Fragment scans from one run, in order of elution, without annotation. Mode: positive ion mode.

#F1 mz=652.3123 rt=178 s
(390.124 10) / (362.130 10) / (339.095 11) / (308.081 30) / (292.187 18) / (291.184 100) / (289.168 11) / (281.089 10) / (273.173 16) / (250.138 8) / (249.135 29) / (233.138 12) / (179.030 24) / (162.001 9)

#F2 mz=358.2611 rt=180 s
(356.199 9) / (279.111 10) / (267.109 21) / (251.115 8) / (245.171 8) / (200.166 6) / (199.163 27) / (189.072 10) / (163.091 9) / (161.075 15) / (137.000 6) / (133.077 9) / (120.058 6) / (86.068 100)

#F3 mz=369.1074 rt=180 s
(367.200 24) / (367.172 18) / (286.131 33) / (279.106 17) / (267.146 20) / (258.135 31) / (198.167 18) / (177.090 20) / (176.088 100) / (174.094 17) / (166.065 22) / (158.075 28) / (120.056 96) / (86.069 20)

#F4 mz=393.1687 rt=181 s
(293.127 40) / (279.110 47) / (269.125 24) / (261.099 85) / (255.109 32) / (243.086 25) / (237.097 35) / (233.102 45) / (219.085 100) / (201.073 29) / (191.088 53) / (183.046 29) / (175.092 27) / (163.091 29)

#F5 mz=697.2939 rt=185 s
(303.133 17) / (286.125 11) / (285.121 64) / (271.105 13) / (268.113 17) / (267.110 100) / (253.093 11) / (235.082 15)

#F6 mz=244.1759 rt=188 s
(199.171 11) / (198.167 100) / (180.155 7) / (156.117 21) / (142.100 33) / (138.105 4) / (124.088 7) / (114.102 6) / (95.058 9) / (86.068 6)

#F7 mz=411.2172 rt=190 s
(411.217 100) / (369.195 7) / (359.170 9) / (358.168 41) / (352.167 6) / (333.171 13) / (316.144 19) / (292.107 9) / (288.149 7) / (274.096 6) / (262.094 8) / (254.161 8) / (246.098 10) / (120.056 11)

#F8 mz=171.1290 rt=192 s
(171.129 19) / (89.043 18) / (83.057 23) / (72.014 100)

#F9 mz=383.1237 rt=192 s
(383.124 46) / (381.184 26) / (347.188 22) / (325.118 17) / (300.148 21) / (293.124 47) / (272.151 23) / (205.114 41) / (191.089 17) / (184.133 23) / (183.130 100) / (173.076 15) / (156.117 84) / (72.051 18)

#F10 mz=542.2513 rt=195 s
(540.269 12) / (496.317 16) / (437.244 16) / (308.080 20) / (297.119 23) / (296.180 19) / (295.177 100) / (267.108 11) / (235.154 6) / (233.044 12) / (217.142 18) / (189.145 7) / (179.029 24) / (162.001 13)

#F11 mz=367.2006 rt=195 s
(367.202 96) / (365.186 19) / (281.124 29) / (267.109 35) / (253.093 58) / (239.076 22) / (235.081 34) / (221.065 100) / (193.068 54) / (185.098 15) / (179.051 61) / (165.071 16) / (153.069 53) / (151.054 27)

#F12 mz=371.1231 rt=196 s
(371.125 67) / (369.217 35) / (354.257 8) / (325.114 13) / (309.120 13) / (284.151 18) / (282.126 10) / (281.123 100) / (259.085 9) / (223.116 8) / (217.070 8) / (202.126 12) / (174.128 16) / (156.118 17)

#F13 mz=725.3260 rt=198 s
(385.140 6) / (317.149 14) / (300.141 11) / (299.138 61) / (285.121 10) / (282.130 17) / (281.126 100) / (267.110 7) / (249.098 12)

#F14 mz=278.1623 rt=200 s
(233.158 12) / (232.154 100) / (214.142 31) / (204.157 5) / (158.076 5) / (144.058 7) / (132.057 5) / (130.041 15) / (120.056 42) / (119.048 32) / (118.041 8) / (105.043 9) / (103.027 9) / (91.026 5)

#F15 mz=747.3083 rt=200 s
(744.405 4) / (418.190 7) / (417.183 6) / (386.142 19) / (385.140 100) / (383.193 4) / (295.141 8) / (194.063 6) / (184.054 4)

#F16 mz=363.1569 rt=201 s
(281.125 82) / (257.124 17) / (250.102 14) / (249.098 100) / (239.113 27) / (221.103 27) / (207.084 55) / (193.104 16) / (181.103 17) / (179.087 53) / (172.077 19) / (161.075 18) / (151.090 36) / (133.077 33)

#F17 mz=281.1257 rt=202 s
(279.147 66) / (235.166 83) / (209.075 100) / (197.063 68) / (183.046 75) / (165.035 72) / (151.090 87) / (145.079 97) / (133.077 91) / (123.020 90) / (119.062 83) / (105.043 85) / (91.026 83) / (81.040 87)

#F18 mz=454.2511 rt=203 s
(423.247 5) / (408.214 5) / (407.212 14) / (389.202 9) / (371.189 5) / (295.215 5) / (290.127 11) / (277.204 17) / (184.055 7) / (147.094 5) / (142.004 100) / (128.047 4) / (123.991 7) / (82.036 18)

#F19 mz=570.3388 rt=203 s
(570.338 12) / (552.329 11) / (534.317 8) / (452.235 7) / (412.203 8) / (258.097 4) / (185.057 6) / (184.054 100) / (104.081 23) / (86.068 4)

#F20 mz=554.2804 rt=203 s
(554.280 100) / (552.320 12) / (552.276 12) / (552.199 17) / (551.318 11) / (441.215 12) / (328.072 16) / (320.139 19) / (302.128 38) / (281.124 11) / (271.011 10) / (267.108 10) / (194.063 32) / (184.055 41)

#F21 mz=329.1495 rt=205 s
(233.065 58) / (215.053 100) / (205.068 51) / (191.088 91) / (187.057 90) / (163.091 89) / (159.059 82) / (145.079 83) / (135.093 84) / (133.078 63) / (131.062 75) / (109.075 53) / (105.044 49) / (95.058 67)

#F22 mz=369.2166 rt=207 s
(369.218 85) / (367.201 100) / (352.239 6) / (351.206 19) / (350.224 22) / (323.230 5) / (322.228 13) / (288.110 15) / (220.118 5) / (208.080 21) / (199.163 6) / (197.079 7) / (146.095 5) / (86.067 20)

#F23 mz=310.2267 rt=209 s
(310.227 51) / (293.219 14) / (292.216 100) / (274.203 4) / (264.219 12) / (194.136 5) / (192.120 9) / (80.020 5)

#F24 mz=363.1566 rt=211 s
(267.109 70) / (253.092 12) / (235.081 100) / (225.097 19) / (207.085 20) / (193.068 66) / (189.073 12) / (175.056 19) / (167.086 29) / (165.071 57) / (147.059 18) / (137.073 34) / (119.061 26) / (109.075 12)

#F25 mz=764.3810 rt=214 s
(764.379 14) / (579.324 12) / (512.265 13) / (466.237 9) / (437.157 19) / (436.153 100) / (358.153 42) / (351.206 38) / (246.065 11) / (245.062 88) / (217.065 32) / (184.054 9) / (120.055 9) / (86.068 13)

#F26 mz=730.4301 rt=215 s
(730.429 69) / (728.414 100) / (712.418 7) / (710.402 8) / (612.329 11) / (540.305 9) / (504.293 18) / (419.194 8) / (418.191 32) / (417.184 26) / (399.156 9) / (282.169 17) / (223.092 8) / (194.063 27)

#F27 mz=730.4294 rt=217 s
(730.429 89) / (728.414 100) / (712.420 7) / (612.328 9) / (540.305 14) / (505.297 7) / (504.293 22) / (419.194 10) / (418.191 40) / (417.184 34) / (282.169 19) / (265.142 7) / (223.092 14) / (194.063 42)

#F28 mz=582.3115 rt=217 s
(582.313 100) / (547.273 5) / (538.323 5) / (529.262 6) / (487.248 4) / (469.239 5) / (348.172 8) / (331.165 7) / (330.160 38) / (309.121 6) / (184.054 41) / (172.088 7) / (136.038 9) / (104.081 5)

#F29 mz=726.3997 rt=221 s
(726.399 58) / (712.419 18) / (710.402 15) / (612.329 19) / (540.305 12) / (418.191 76) / (417.183 100) / (282.169 28) / (265.141 11) / (237.108 18) / (223.092 37) / (194.063 81) / (184.054 38) / (129.115 12)

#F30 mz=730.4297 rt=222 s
(730.429 100) / (728.414 70) / (727.400 13) / (712.415 10) / (711.406 17) / (710.403 41) / (486.282 20) / (419.194 9) / (418.191 40) / (417.183 43) / (282.169 40) / (223.092 17) / (194.063 43) / (184.055 15)

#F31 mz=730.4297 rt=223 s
(730.430 100) / (728.413 39) / (712.419 8) / (710.404 13) / (540.306 9) / (419.194 9) / (418.190 41) / (417.183 49) / (399.156 19) / (282.169 19) / (265.142 8) / (237.108 11) / (223.092 21) / (194.063 48)

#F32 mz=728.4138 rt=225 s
(728.414 100) / (726.398 16) / (711.404 6) / (710.403 12) / (504.293 11) / (419.193 7) / (418.190 30) / (417.184 28) / (282.169 17) / (265.141 8) / (223.091 13) / (195.067 6) / (194.063 51) / (137.001 6)

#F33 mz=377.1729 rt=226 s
(358.229 21) / (295.177 16) / (281.163 60) / (263.151 40) / (249.098 18) / (235.153 26) / (222.140 15) / (221.137 100) / (203.127 19) / (193.140 35) / (175.129 38) / (147.095 15) / (133.078 17) / (95.058 17)

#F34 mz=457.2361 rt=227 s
(457.236 100) / (439.225 11) / (411.230 7) / (396.236 5) / (395.234 22) / (368.241 18) / (367.238 92) / (311.209 7) / (309.229 7) / (293.198 5) / (198.168 7) / (184.054 7) / (174.092 8) / (128.083 5)

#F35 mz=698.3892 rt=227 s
(695.398 22) / (539.357 20) / (521.345 31) / (400.235 19) / (399.232 80) / (387.198 23) / (369.215 71) / (368.204 19) / (367.201 100) / (365.185 20) / (353.220 53) / (351.206 49) / (227.112 17) / (184.054 17)

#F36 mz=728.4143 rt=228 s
(728.414 100) / (726.398 59) / (710.400 10) / (708.389 13) / (418.189 18) / (417.185 21) / (399.217 22) / (399.193 27) / (397.209 13) / (397.176 23) / (353.220 20) / (282.170 14) / (194.063 48) / (184.054 37)

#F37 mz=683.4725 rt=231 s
(354.225 22) / (353.221 100) / (351.206 10)

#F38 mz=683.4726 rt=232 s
(354.225 21) / (353.221 100) / (352.209 16) / (351.206 60)

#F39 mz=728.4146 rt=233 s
(728.415 100) / (726.400 4) / (725.443 3) / (710.404 2) / (592.396 4) / (505.296 4) / (504.294 11) / (429.221 2) / (293.200 4) / (195.067 2) / (194.063 19) / (185.058 4) / (184.055 24) / (137.001 2)

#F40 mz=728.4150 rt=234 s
(728.415 100) / (726.401 2) / (710.403 2) / (693.395 2) / (592.397 3) / (505.296 7) / (504.293 24) / (429.222 2) / (293.200 6) / (208.080 2) / (194.063 10) / (185.058 3) / (184.054 15) / (137.000 2)

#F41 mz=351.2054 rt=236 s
(351.205 100) / (349.191 77) / (348.189 6) / (335.208 4) / (331.236 4) / (331.178 3) / (267.109 4) / (235.081 12) / (193.068 9) / (187.102 13) / (165.070 7) / (162.106 4) / (133.077 5) / (91.027 3)

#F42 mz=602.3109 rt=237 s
(527.278 10) / (456.256 27) / (455.253 100) / (353.223 10) / (352.221 15) / (326.207 8) / (309.178 8) / (295.214 8) / (293.199 7) / (277.203 18) / (272.105 16) / (231.026 7) / (184.055 24) / (170.079 11)

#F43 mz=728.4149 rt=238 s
(728.415 100) / (726.400 4) / (710.402 3) / (592.395 5) / (518.311 2) / (504.293 8) / (417.183 4) / (293.199 7) / (282.169 3) / (265.142 3) / (195.067 4) / (194.063 30) / (184.054 9) / (137.001 3)

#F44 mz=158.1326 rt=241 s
(158.132 100) / (155.041 6) / (142.053 21) / (141.047 11) / (131.063 6) / (129.046 8) / (128.039 6) / (117.044 5) / (116.035 5) / (115.952 5) / (115.029 8) / (102.065 78) / (95.056 5) / (91.025 6)

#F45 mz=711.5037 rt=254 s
(383.233 16) / (368.241 23) / (367.238 100) / (365.224 7)

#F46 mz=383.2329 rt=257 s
(383.233 100) / (381.217 7) / (366.226 20) / (365.222 82) / (333.194 16) / (224.185 9) / (184.054 5) / (173.075 4)

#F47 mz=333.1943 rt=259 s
(333.194 100) / (331.177 5) / (295.210 5) / (220.189 6) / (149.074 5) / (145.080 6) / (131.062 6) / (125.072 6) / (121.077 5) / (119.061 6) / (109.074 5) / (107.059 8) / (105.044 5) / (93.043 5)

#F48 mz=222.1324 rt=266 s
(195.061 5) / (177.126 7) / (176.124 77) / (134.073 26) / (120.056 53) / (118.040 15) / (108.053 11) / (107.047 100) / (106.039 40)

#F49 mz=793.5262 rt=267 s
(485.311 5) / (484.307 28) / (483.305 100) / (482.292 29) / (481.288 98) / (480.274 4) / (479.274 10) / (337.223 5) / (336.213 16) / (335.210 81) / (333.194 21) / (277.204 4) / (184.054 14)

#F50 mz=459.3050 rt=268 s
(457.291 100) / (306.159 83) / (261.137 54) / (243.124 54) / (225.112 99) / (213.111 51) / (179.124 51) / (173.077 80) / (165.144 70) / (163.127 51) / (123.092 50) / (107.059 60) / (95.058 78) / (81.040 64)

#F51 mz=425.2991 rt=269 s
(425.299 55) / (408.268 100) / (407.289 45) / (397.302 51) / (379.293 47) / (249.150 60) / (225.112 49) / (209.116 52) / (197.114 49) / (183.097 52) / (159.096 44) / (157.081 49) / (123.093 61) / (107.059 57)

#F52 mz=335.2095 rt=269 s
(335.210 100) / (333.193 19) / (317.198 2) / (315.185 1) / (247.068 1) / (229.060 1) / (225.094 2) / (207.083 4) / (195.081 1) / (145.081 1) / (105.043 1) / (95.058 1)

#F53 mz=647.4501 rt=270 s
(336.213 21) / (335.210 100) / (334.198 4) / (333.194 20)

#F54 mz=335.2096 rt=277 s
(335.209 100) / (177.126 7) / (176.124 72) / (134.073 7) / (120.056 14)

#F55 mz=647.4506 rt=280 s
(336.213 20) / (335.210 100) / (333.194 11)

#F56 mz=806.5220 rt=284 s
(629.478 22) / (612.470 14) / (611.468 32) / (530.389 13) / (529.386 31) / (499.299 34) / (498.286 22) / (497.284 100) / (495.268 34) / (490.358 10) / (489.354 28) / (333.193 15) / (277.204 12) / (184.054 13)

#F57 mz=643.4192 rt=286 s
(336.214 6) / (335.210 45) / (334.197 19) / (333.194 100) / (277.203 5)

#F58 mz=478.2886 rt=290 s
(338.268 22) / (337.264 100) / (307.272 4) / (306.268 21) / (263.224 5) / (109.076 5) / (107.059 4) / (95.058 8) / (81.040 6)

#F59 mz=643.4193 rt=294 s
(543.365 8) / (337.224 26) / (335.210 37) / (334.196 17) / (333.194 100) / (331.180 12) / (330.193 9) / (317.197 10) / (295.216 27) / (293.200 10) / (277.203 28) / (267.109 13) / (184.055 7) / (139.089 8)

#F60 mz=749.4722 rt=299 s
(358.223 8) / (357.219 32) / (339.208 12) / (329.222 5) / (321.196 6) / (312.215 20) / (311.211 100) / (293.200 10) / (275.188 7) / (252.190 5) / (251.187 26) / (225.206 8) / (205.178 6)

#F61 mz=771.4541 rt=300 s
(398.217 23) / (397.213 100) / (395.270 14)

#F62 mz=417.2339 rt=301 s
(263.223 22) / (245.212 8) / (154.988 100) / (147.095 8) / (133.077 8) / (123.092 8) / (121.077 9) / (118.061 9) / (109.075 15) / (107.059 9) / (105.043 23) / (98.957 43) / (95.058 26) / (81.040 15)

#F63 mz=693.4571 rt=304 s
(398.216 24) / (397.213 100) / (319.214 10)

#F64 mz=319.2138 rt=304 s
(319.212 7) / (303.221 5) / (279.181 5) / (265.165 39) / (221.139 6) / (180.128 5) / (179.123 100) / (135.058 10) / (123.056 48) / (119.060 4) / (109.039 7) / (107.059 6) / (95.058 6)

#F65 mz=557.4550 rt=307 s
(557.455 100) / (539.443 12) / (521.433 12) / (317.236 10) / (303.220 7) / (201.147 6) / (189.145 7) / (187.129 8) / (175.128 11) / (161.112 10) / (147.094 7) / (119.061 11) / (95.058 7) / (81.041 7)

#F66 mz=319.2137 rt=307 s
(319.212 7) / (317.198 100) / (265.168 4) / (179.124 15) / (151.089 7) / (123.057 5) / (109.040 4)

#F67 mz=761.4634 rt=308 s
(627.461 7) / (545.382 7) / (506.352 5) / (505.349 15) / (491.369 5) / (467.297 8) / (466.297 30) / (465.293 100) / (351.245 6) / (317.198 19) / (277.204 20)

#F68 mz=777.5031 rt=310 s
(372.238 7) / (371.235 28) / (353.224 10) / (343.239 4) / (335.213 5) / (326.231 21) / (325.228 100) / (307.216 11) / (289.205 7) / (266.207 4) / (265.203 23) / (239.222 7) / (219.195 5)

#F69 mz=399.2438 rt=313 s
(361.266 4) / (300.154 4) / (299.149 19) / (263.187 6) / (243.080 5) / (200.058 9) / (199.055 100) / (142.988 41) / (124.975 23) / (101.069 35) / (98.957 64) / (83.056 10)

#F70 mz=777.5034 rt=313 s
(484.308 6) / (483.304 19) / (481.288 6) / (372.239 7) / (371.235 29) / (353.224 10) / (326.231 21) / (325.227 100) / (317.199 10) / (307.216 10) / (289.204 8) / (265.203 25) / (239.222 8) / (219.194 6)

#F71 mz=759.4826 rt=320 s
(612.471 14) / (611.467 30) / (490.357 35) / (489.354 100) / (465.293 14) / (463.278 13) / (351.244 10) / (319.214 9) / (317.237 11) / (293.200 14) / (277.204 20) / (261.208 18) / (229.128 23) / (155.085 9)

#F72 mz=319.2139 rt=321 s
(319.214 100) / (317.201 9) / (231.122 7) / (206.099 15) / (177.113 7) / (175.095 6) / (161.076 6) / (149.077 9) / (145.080 12) / (135.058 18) / (119.060 9) / (107.061 10) / (105.043 12) / (91.025 8)

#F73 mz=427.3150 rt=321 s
(425.298 50) / (409.303 50) / (407.287 48) / (391.292 47) / (381.306 100) / (363.296 57) / (267.160 49) / (239.165 54) / (237.149 57) / (227.127 55) / (199.131 62) / (185.113 61) / (173.076 68) / (145.079 74)

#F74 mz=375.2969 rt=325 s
(375.296 100) / (251.164 45) / (250.157 65) / (249.149 68) / (236.138 13) / (235.133 46) / (234.124 15) / (223.132 24) / (221.115 11) / (211.130 15) / (209.115 31) / (208.106 13) / (195.098 23) / (157.080 32)

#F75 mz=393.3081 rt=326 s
(376.301 22) / (375.297 84) / (251.164 58) / (250.156 82) / (249.149 100) / (235.133 58) / (234.124 22) / (223.132 37) / (221.116 21) / (211.131 19) / (209.115 42) / (207.099 22) / (195.098 34) / (157.080 55)

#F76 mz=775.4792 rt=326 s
(628.467 24) / (627.461 53) / (560.402 32) / (559.398 79) / (506.352 35) / (505.349 98) / (483.304 96) / (482.292 25) / (481.289 85) / (479.273 58) / (477.258 27) / (351.245 33) / (319.214 53) / (277.204 100)

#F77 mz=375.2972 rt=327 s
(375.296 100) / (251.162 38) / (250.158 82) / (249.149 77) / (236.137 35) / (235.132 39) / (234.126 23) / (223.131 30) / (221.116 33) / (209.114 38) / (157.080 60) / (135.095 25) / (133.078 28) / (131.064 27)

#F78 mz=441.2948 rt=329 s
(425.300 8) / (371.213 8) / (318.168 19) / (317.165 100) / (272.159 9) / (271.156 49) / (253.145 14) / (243.159 18) / (225.148 19) / (217.106 15) / (203.090 15) / (201.110 8) / (189.109 12) / (175.092 15)

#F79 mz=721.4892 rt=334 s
(721.486 20) / (719.471 58) / (718.464 15) / (627.460 13) / (625.445 21) / (529.387 14) / (489.352 11) / (426.249 28) / (425.245 100) / (319.214 22) / (291.185 12) / (277.204 12) / (261.208 10) / (193.104 18)

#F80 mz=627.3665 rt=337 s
(624.034 21) / (530.390 39) / (529.385 100) / (317.236 13) / (277.204 14) / (269.161 23) / (261.208 26) / (159.096 13) / (149.110 18) / (147.095 13) / (135.093 15) / (121.076 15) / (107.059 12) / (93.042 14)

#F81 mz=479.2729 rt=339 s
(479.273 100) / (372.214 16) / (371.211 69) / (354.203 4) / (353.200 20) / (326.207 5) / (325.204 22) / (229.068 6)

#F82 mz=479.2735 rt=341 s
(479.273 100) / (463.277 6) / (445.267 8) / (372.215 13) / (371.212 48) / (354.203 3) / (353.200 15) / (326.207 3) / (325.204 13) / (229.067 4)

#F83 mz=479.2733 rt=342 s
(479.273 100) / (372.215 13) / (371.211 53) / (354.204 4) / (353.200 17) / (326.208 3) / (325.205 17) / (229.069 4)

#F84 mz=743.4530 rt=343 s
(631.494 19) / (627.462 23) / (613.483 39) / (545.382 20) / (532.405 21) / (531.402 100) / (505.351 20) / (491.370 34) / (351.244 21) / (278.208 12) / (277.204 59) / (179.123 13) / (151.090 12) / (149.111 11)

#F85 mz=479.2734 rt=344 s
(479.273 100) / (373.220 3) / (372.215 15) / (371.212 57) / (354.203 4) / (353.201 18) / (326.207 4) / (325.204 20) / (229.068 6)

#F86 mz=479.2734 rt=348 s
(479.273 100) / (477.257 2) / (373.220 2) / (372.215 8) / (371.212 40) / (353.201 5) / (223.047 2)

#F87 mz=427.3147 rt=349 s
(409.303 9) / (391.291 14) / (321.212 7) / (285.172 12) / (283.158 6) / (268.164 24) / (267.161 100) / (213.111 7) / (192.091 8) / (191.088 48) / (174.080 8) / (173.076 57) / (145.079 6) / (135.093 6)

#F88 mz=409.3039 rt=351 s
(409.307 26) / (407.286 27) / (391.290 29) / (389.276 58) / (282.148 41) / (267.161 86) / (265.144 36) / (249.149 21) / (195.098 28) / (191.088 40) / (183.098 27) / (173.076 100) / (157.079 30) / (145.078 24)

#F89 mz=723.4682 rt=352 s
(723.468 27) / (721.510 19) / (720.511 52) / (719.508 6) / (628.465 6) / (627.463 20) / (625.446 6) / (412.233 16) / (411.230 86) / (367.239 10) / (336.213 24) / (335.210 100) / (293.201 13) / (277.204 7)

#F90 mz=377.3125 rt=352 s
(377.312 78) / (253.179 10) / (252.172 9) / (251.165 9) / (237.148 6) / (197.114 8) / (171.097 11) / (160.098 6) / (159.096 61) / (158.083 15) / (157.080 100) / (149.110 11) / (142.055 7) / (107.059 7)

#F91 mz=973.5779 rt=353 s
(973.578 100) / (971.558 9) / (828.487 3) / (827.483 5) / (700.398 3) / (699.396 6) / (571.308 6) / (553.331 3) / (553.289 2) / (511.300 3) / (481.289 3) / (425.243 3) / (297.157 2) / (184.053 2)

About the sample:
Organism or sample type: Ramaria formosa
MS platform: impact HD
Material: mushroom fruiting body tissue
Setting: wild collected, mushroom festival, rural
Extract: methanol
Title: Mount Pisgah Mushrooms 2019 Samples
Accession: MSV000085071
